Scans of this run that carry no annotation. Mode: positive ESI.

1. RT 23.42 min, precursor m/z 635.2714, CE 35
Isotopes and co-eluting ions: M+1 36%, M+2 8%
617.256 = 999 | 618.228 = 270 | 589.246 = 54 | 480.232 = 49 | 498.163 = 46 | 468.240 = 27 | 590.336 = 21 | 607.216 = 21 | 481.203 = 16 | 499.163 = 13

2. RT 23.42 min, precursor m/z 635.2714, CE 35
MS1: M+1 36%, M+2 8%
617.280 = 999 | 618.256 = 461 | 498.166 = 66 | 589.336 = 60 | 480.231 = 52 | 590.313 = 35 | 468.177 = 32 | 607.126 = 30 | 481.238 = 24 | 499.270 = 20

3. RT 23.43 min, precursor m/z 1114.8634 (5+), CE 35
1352.547 = 999 | 1081.410 = 325 | 1327.685 = 307 | 1278.925 = 284 | 1368.285 = 227 | 1365.270 = 200 | 1348.182 = 195 | 1364.426 = 194 | 1331.397 = 185 | 1356.854 = 184

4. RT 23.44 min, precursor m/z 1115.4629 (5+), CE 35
1352.945 = 999 | 1368.637 = 489 | 1352.096 = 451 | 1081.181 = 412 | 1365.581 = 390 | 1356.952 = 323 | 1331.828 = 311 | 1364.505 = 306 | 1327.958 = 293 | 1097.086 = 254

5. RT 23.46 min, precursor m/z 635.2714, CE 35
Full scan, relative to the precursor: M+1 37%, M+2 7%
617.185 = 999 | 618.237 = 278 | 589.284 = 83 | 480.225 = 50 | 607.206 = 44 | 498.204 = 41 | 590.252 = 30 | 472.276 = 24 | 468.150 = 22 | 603.161 = 16

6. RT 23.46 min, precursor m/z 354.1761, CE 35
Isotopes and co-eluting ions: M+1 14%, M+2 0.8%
318.871 = 999 | 231.135 = 317 | 301.074 = 279 | 248.987 = 159 | 318.108 = 149 | 127.080 = 55 | 105.086 = 48 | 248.222 = 32 | 266.063 = 19 | 196.910 = 13

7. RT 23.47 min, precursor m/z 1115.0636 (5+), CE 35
1352.954 = 999 | 1352.323 = 967 | 1368.884 = 522 | 1081.112 = 500 | 1330.943 = 451 | 1356.568 = 436 | 1328.159 = 414 | 1368.192 = 413 | 1324.088 = 390 | 1336.224 = 384

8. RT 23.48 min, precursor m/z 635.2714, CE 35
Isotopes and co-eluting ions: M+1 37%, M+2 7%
618.189 = 999 | 617.229 = 663 | 590.249 = 145 | 607.166 = 97 | 608.182 = 93 | 589.260 = 90 | 498.158 = 55 | 472.263 = 54 | 481.150 = 49 | 473.222 = 43

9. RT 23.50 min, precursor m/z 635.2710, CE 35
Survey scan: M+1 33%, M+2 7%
617.271 = 999 | 618.234 = 190 | 589.218 = 110 | 607.172 = 79 | 472.070 = 51 | 590.246 = 43 | 498.108 = 41 | 480.178 = 35 | 608.248 = 23 | 454.170 = 22

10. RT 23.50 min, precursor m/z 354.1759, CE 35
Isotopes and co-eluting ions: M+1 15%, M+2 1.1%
318.899 = 999 | 230.981 = 403 | 300.989 = 244 | 318.143 = 156 | 248.940 = 150 | 127.082 = 51 | 248.150 = 30 | 266.069 = 24 | 300.366 = 16 | 197.061 = 13

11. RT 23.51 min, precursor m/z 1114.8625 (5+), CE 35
1352.643 = 999 | 1331.539 = 370 | 1365.040 = 361 | 1348.050 = 350 | 1368.357 = 328 | 1081.243 = 315 | 1356.723 = 282 | 1351.798 = 264 | 1327.417 = 236 | 1278.650 = 232

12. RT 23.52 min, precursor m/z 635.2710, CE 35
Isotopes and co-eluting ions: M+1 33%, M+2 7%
617.240 = 999 | 618.252 = 730 | 607.223 = 239 | 589.269 = 214 | 590.336 = 168 | 472.254 = 125 | 608.266 = 116 | 498.182 = 80 | 480.244 = 60 | 454.269 = 57

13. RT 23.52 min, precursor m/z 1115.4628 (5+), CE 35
1352.540 = 999 | 1368.857 = 405 | 1081.425 = 383 | 1356.748 = 354 | 1353.414 = 346 | 1365.265 = 331 | 1328.141 = 279 | 1348.376 = 274 | 1331.596 = 224 | 1330.661 = 209

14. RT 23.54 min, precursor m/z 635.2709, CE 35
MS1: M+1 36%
617.243 = 999 | 618.214 = 176 | 589.258 = 140 | 607.192 = 115 | 472.156 = 60 | 590.267 = 51 | 608.138 = 33 | 454.252 = 31 | 498.113 = 30 | 470.025 = 27

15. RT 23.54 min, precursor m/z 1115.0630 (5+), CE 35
1352.547 = 999 | 1368.699 = 462 | 1081.536 = 459 | 1356.660 = 443 | 1331.707 = 359 | 1364.731 = 334 | 1327.835 = 277 | 1278.761 = 231 | 1348.232 = 228 | 1336.025 = 198

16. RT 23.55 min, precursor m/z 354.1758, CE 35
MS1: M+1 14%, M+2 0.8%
318.976 = 999 | 230.968 = 344 | 300.986 = 231 | 249.138 = 122 | 318.182 = 110 | 127.085 = 41 | 105.067 = 29 | 336.277 = 22 | 266.131 = 20

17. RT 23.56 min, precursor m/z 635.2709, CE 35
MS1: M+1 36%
617.198 = 999 | 618.238 = 838 | 607.222 = 310 | 589.250 = 287 | 590.223 = 249 | 608.270 = 192 | 472.232 = 170 | 473.232 = 86 | 498.201 = 80 | 454.209 = 74

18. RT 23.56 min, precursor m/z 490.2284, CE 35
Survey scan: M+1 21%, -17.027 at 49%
207.036 = 999 | 472.710 = 866 | 225.115 = 527 | 454.966 = 251 | 179.049 = 181 | 437.202 = 140 | 471.302 = 117 | 151.127 = 77 | 231.021 = 62 | 315.072 = 47

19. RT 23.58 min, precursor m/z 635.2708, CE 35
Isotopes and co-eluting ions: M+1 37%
617.202 = 999 | 618.319 = 157 | 589.273 = 155 | 607.212 = 130 | 472.237 = 69 | 590.273 = 52 | 454.273 = 37 | 498.147 = 33 | 608.220 = 32 | 480.147 = 30

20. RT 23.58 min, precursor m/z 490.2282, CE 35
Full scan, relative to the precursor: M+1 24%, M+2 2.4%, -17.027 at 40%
207.107 = 999 | 472.755 = 609 | 224.997 = 604 | 454.840 = 245 | 179.201 = 173 | 471.754 = 142 | 436.949 = 113 | 151.134 = 77 | 231.004 = 49 | 470.918 = 45

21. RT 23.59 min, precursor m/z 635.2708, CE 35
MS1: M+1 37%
617.188 = 999 | 618.232 = 416 | 607.188 = 321 | 589.295 = 311 | 472.122 = 189 | 590.336 = 139 | 608.208 = 117 | 454.188 = 88 | 498.183 = 73 | 480.206 = 55

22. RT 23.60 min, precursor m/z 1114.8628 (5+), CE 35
1352.541 = 999 | 1364.985 = 395 | 1356.905 = 335 | 1081.327 = 309 | 1368.334 = 271 | 1356.141 = 263 | 1279.109 = 247 | 1348.102 = 238 | 1369.069 = 178 | 1312.965 = 176

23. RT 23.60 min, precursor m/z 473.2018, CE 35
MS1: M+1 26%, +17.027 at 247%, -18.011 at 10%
225.090 = 999 | 454.768 = 556 | 207.202 = 478 | 455.438 = 214 | 437.366 = 134 | 179.101 = 112 | 293.108 = 78 | 149.120 = 66 | 411.072 = 55 | 436.347 = 46

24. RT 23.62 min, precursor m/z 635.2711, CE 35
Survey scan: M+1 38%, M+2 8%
617.176 = 999 | 589.289 = 153 | 618.245 = 149 | 607.184 = 131 | 472.232 = 72 | 590.367 = 56 | 608.184 = 42 | 454.152 = 39 | 480.181 = 35 | 470.044 = 31

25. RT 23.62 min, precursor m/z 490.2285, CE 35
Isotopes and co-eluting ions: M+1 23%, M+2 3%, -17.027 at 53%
207.058 = 999 | 472.869 = 542 | 225.189 = 444 | 472.125 = 195 | 179.185 = 148 | 455.028 = 119 | 436.787 = 117 | 471.341 = 83 | 230.992 = 75 | 151.163 = 65

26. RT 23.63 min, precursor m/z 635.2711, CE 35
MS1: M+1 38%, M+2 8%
617.243 = 999 | 607.157 = 282 | 589.232 = 274 | 618.205 = 272 | 472.197 = 137 | 590.333 = 111 | 608.223 = 91 | 498.154 = 63 | 454.300 = 56 | 480.187 = 53

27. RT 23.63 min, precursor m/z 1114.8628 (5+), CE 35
1352.602 = 999 | 1331.711 = 340 | 1368.485 = 324 | 1356.652 = 321 | 1081.338 = 312 | 1327.933 = 222 | 1348.204 = 212 | 1364.608 = 206 | 1097.009 = 202 | 1365.274 = 180

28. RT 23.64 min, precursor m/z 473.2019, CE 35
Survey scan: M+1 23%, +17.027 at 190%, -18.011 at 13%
225.086 = 999 | 454.983 = 716 | 207.137 = 578 | 436.889 = 267 | 453.917 = 110 | 464.777 = 104 | 429.176 = 103 | 415.474 = 88 | 166.919 = 85 | 149.156 = 79

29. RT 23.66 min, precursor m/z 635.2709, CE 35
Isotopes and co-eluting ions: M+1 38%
617.264 = 999 | 618.289 = 166 | 589.232 = 134 | 607.178 = 134 | 472.199 = 74 | 590.288 = 60 | 480.194 = 41 | 454.279 = 37 | 608.200 = 34 | 470.237 = 33

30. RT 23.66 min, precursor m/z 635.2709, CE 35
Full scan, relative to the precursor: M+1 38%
617.182 = 999 | 607.266 = 250 | 589.290 = 249 | 472.271 = 125 | 618.240 = 120 | 498.201 = 65 | 454.282 = 58 | 480.263 = 54 | 590.403 = 38 | 470.204 = 37

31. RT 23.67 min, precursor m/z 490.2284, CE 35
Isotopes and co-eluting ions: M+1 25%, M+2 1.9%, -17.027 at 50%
206.987 = 999 | 225.015 = 615 | 472.827 = 535 | 472.132 = 329 | 454.945 = 257 | 179.186 = 201 | 436.876 = 109 | 151.095 = 96 | 471.082 = 89 | 480.967 = 65

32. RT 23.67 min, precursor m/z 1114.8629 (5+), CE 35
1352.620 = 999 | 1352.007 = 754 | 1331.868 = 579 | 1279.021 = 572 | 1356.565 = 569 | 1081.297 = 567 | 1369.075 = 527 | 1327.839 = 516 | 1365.122 = 497 | 1364.324 = 371

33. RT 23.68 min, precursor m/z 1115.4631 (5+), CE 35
1352.580 = 999 | 1368.994 = 767 | 1353.248 = 583 | 1364.846 = 581 | 1348.455 = 471 | 1081.434 = 405 | 1278.986 = 357 | 1327.961 = 351 | 1331.035 = 345 | 1331.875 = 332

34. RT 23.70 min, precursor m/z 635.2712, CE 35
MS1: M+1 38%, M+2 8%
617.201 = 999 | 618.210 = 203 | 589.239 = 150 | 607.213 = 135 | 472.212 = 76 | 590.373 = 58 | 454.279 = 40 | 480.227 = 37 | 498.115 = 36 | 608.226 = 31

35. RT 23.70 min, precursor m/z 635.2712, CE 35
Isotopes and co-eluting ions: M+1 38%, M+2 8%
617.245 = 999 | 618.212 = 371 | 607.210 = 272 | 589.290 = 259 | 472.067 = 190 | 590.285 = 128 | 608.183 = 95 | 454.246 = 73 | 498.156 = 67 | 480.240 = 62

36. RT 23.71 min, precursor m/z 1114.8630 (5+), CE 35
1352.506 = 999 | 1364.527 = 320 | 1327.572 = 304 | 1368.764 = 279 | 1331.917 = 241 | 1081.294 = 237 | 1356.661 = 211 | 1278.814 = 209 | 1096.983 = 203 | 1347.826 = 187

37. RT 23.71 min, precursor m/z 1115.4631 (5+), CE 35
1352.803 = 999 | 1368.926 = 446 | 1081.331 = 351 | 1327.986 = 290 | 1365.004 = 284 | 1356.593 = 251 | 1097.267 = 211 | 1279.212 = 195 | 1351.751 = 169 | 1331.819 = 163

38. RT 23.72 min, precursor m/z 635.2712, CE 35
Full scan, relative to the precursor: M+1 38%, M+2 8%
619.230 = 999 | 618.177 = 300 | 591.349 = 248 | 609.210 = 204 | 608.325 = 101 | 590.427 = 96 | 473.206 = 73 | 474.316 = 68 | 472.276 = 47 | 482.258 = 44

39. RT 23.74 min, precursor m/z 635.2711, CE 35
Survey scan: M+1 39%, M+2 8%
617.246 = 999 | 589.250 = 177 | 618.219 = 166 | 607.213 = 146 | 472.160 = 72 | 590.272 = 57 | 498.134 = 40 | 608.339 = 40 | 454.260 = 39 | 480.206 = 34

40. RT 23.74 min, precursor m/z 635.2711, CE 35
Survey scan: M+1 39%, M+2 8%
617.196 = 999 | 618.251 = 411 | 607.190 = 316 | 589.295 = 297 | 472.126 = 211 | 590.264 = 143 | 608.175 = 119 | 454.167 = 92 | 498.182 = 84 | 473.274 = 57

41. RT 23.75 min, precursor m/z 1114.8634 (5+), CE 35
1352.477 = 999 | 1364.636 = 318 | 1081.272 = 296 | 1327.665 = 290 | 1356.630 = 282 | 1279.095 = 277 | 1331.863 = 275 | 1348.150 = 223 | 1368.813 = 220 | 1330.594 = 217

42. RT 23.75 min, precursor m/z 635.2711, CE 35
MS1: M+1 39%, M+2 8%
619.256 = 999 | 618.429 = 683 | 591.275 = 400 | 609.194 = 279 | 608.230 = 225 | 590.316 = 174 | 473.233 = 150 | 474.276 = 108 | 617.604 = 106 | 472.189 = 95

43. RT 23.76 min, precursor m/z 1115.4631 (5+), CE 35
1352.510 = 999 | 1368.917 = 405 | 1327.926 = 388 | 1081.388 = 387 | 1364.660 = 313 | 1348.074 = 282 | 1365.610 = 262 | 1331.955 = 243 | 1331.001 = 242 | 1357.015 = 235

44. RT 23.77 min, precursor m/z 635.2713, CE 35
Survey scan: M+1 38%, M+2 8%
617.254 = 999 | 589.286 = 165 | 618.221 = 147 | 607.122 = 146 | 472.209 = 74 | 590.374 = 69 | 608.283 = 44 | 454.225 = 37 | 498.161 = 33 | 480.097 = 32

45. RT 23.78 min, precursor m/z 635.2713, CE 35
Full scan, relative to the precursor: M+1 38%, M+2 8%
617.188 = 999 | 589.297 = 345 | 618.239 = 327 | 607.194 = 325 | 472.142 = 201 | 590.283 = 110 | 608.199 = 101 | 454.315 = 74 | 498.135 = 72 | 470.110 = 57

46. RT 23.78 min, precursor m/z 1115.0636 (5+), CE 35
1352.535 = 999 | 1356.683 = 302 | 1081.221 = 269 | 1364.618 = 269 | 1348.164 = 261 | 1368.540 = 254 | 1331.415 = 231 | 1279.063 = 230 | 1327.922 = 229 | 1365.254 = 174

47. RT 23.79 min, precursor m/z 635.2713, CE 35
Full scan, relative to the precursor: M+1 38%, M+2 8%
619.252 = 999 | 618.208 = 723 | 591.295 = 348 | 608.184 = 273 | 609.176 = 244 | 590.293 = 208 | 473.181 = 139 | 472.239 = 96 | 474.118 = 96 | 455.291 = 66

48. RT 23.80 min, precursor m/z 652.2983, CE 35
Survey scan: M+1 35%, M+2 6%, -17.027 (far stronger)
634.074 = 999 | 624.289 = 162 | 499.209 = 130 | 413.977 = 85 | 606.212 = 85 | 633.010 = 80 | 643.658 = 62 | 473.218 = 59 | 515.058 = 41 | 616.137 = 40

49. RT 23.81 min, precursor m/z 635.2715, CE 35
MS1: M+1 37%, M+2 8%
617.185 = 999 | 589.305 = 173 | 618.232 = 168 | 607.169 = 138 | 472.116 = 101 | 590.329 = 69 | 608.202 = 41 | 470.143 = 35 | 498.155 = 35 | 454.264 = 32

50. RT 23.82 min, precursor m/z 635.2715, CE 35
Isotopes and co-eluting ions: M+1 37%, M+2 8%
617.215 = 999 | 618.200 = 448 | 589.269 = 354 | 607.172 = 327 | 472.274 = 203 | 590.277 = 184 | 608.194 = 145 | 454.228 = 97 | 498.175 = 89 | 470.151 = 65

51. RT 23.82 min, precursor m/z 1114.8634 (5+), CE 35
1352.533 = 999 | 1081.155 = 601 | 1368.488 = 419 | 1364.957 = 370 | 1279.265 = 259 | 1331.798 = 259 | 1096.956 = 240 | 1356.049 = 236 | 1336.149 = 229 | 1348.072 = 213

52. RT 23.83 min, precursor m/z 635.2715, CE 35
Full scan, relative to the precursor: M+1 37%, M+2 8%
619.261 = 999 | 618.378 = 717 | 591.291 = 384 | 608.382 = 283 | 609.251 = 245 | 590.324 = 221 | 473.197 = 160 | 474.213 = 106 | 472.289 = 92 | 455.336 = 76

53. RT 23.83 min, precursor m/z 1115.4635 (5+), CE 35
1352.268 = 999 | 1353.116 = 894 | 1365.361 = 610 | 1356.904 = 411 | 1368.511 = 409 | 1348.692 = 391 | 1278.965 = 387 | 1369.140 = 320 | 1081.604 = 317 | 1097.135 = 307

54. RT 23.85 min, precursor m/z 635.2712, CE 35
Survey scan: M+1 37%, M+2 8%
617.207 = 999 | 589.237 = 193 | 618.219 = 177 | 607.227 = 156 | 472.081 = 95 | 590.306 = 67 | 454.147 = 53 | 608.260 = 49 | 470.124 = 38 | 498.128 = 37

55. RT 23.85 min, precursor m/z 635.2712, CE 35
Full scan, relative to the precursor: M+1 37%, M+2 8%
617.239 = 999 | 589.292 = 358 | 607.183 = 335 | 618.214 = 332 | 472.098 = 216 | 590.237 = 129 | 608.232 = 114 | 454.251 = 86 | 498.151 = 82 | 470.134 = 62

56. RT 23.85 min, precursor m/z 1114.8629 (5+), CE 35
1352.616 = 999 | 1279.024 = 396 | 1081.385 = 394 | 1368.662 = 337 | 1364.652 = 293 | 1356.701 = 270 | 1327.527 = 251 | 1331.445 = 224 | 1328.290 = 195 | 1348.221 = 180

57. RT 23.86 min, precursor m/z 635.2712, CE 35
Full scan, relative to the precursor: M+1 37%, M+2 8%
619.260 = 999 | 591.365 = 286 | 609.163 = 250 | 618.230 = 210 | 590.461 = 123 | 608.142 = 111 | 474.170 = 100 | 473.256 = 81 | 472.245 = 70 | 456.284 = 48

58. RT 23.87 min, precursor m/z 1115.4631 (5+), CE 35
1352.320 = 999 | 1353.094 = 876 | 1364.854 = 728 | 1356.690 = 619 | 1368.579 = 610 | 1331.786 = 566 | 1081.195 = 469 | 1327.741 = 463 | 1348.177 = 415 | 1097.430 = 358

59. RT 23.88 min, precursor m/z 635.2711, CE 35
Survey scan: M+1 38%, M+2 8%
617.193 = 999 | 589.269 = 186 | 607.213 = 170 | 618.228 = 167 | 472.208 = 88 | 590.349 = 69 | 608.306 = 44 | 454.289 = 40 | 480.224 = 37 | 498.130 = 37

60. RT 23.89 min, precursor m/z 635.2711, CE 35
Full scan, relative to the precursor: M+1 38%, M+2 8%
617.179 = 999 | 589.309 = 338 | 607.205 = 337 | 618.240 = 256 | 472.261 = 185 | 590.263 = 101 | 454.215 = 88 | 608.229 = 84 | 498.163 = 76 | 480.223 = 54

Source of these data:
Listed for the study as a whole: Physcomitrium patens, blank sample
Mass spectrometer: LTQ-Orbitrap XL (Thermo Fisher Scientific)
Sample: strain: Gransden; treatment: control; organism: Physcomitrium patens; tissue: gametophore
Dataset: Physcomitrella patens metabolite analysis using stable isotopes
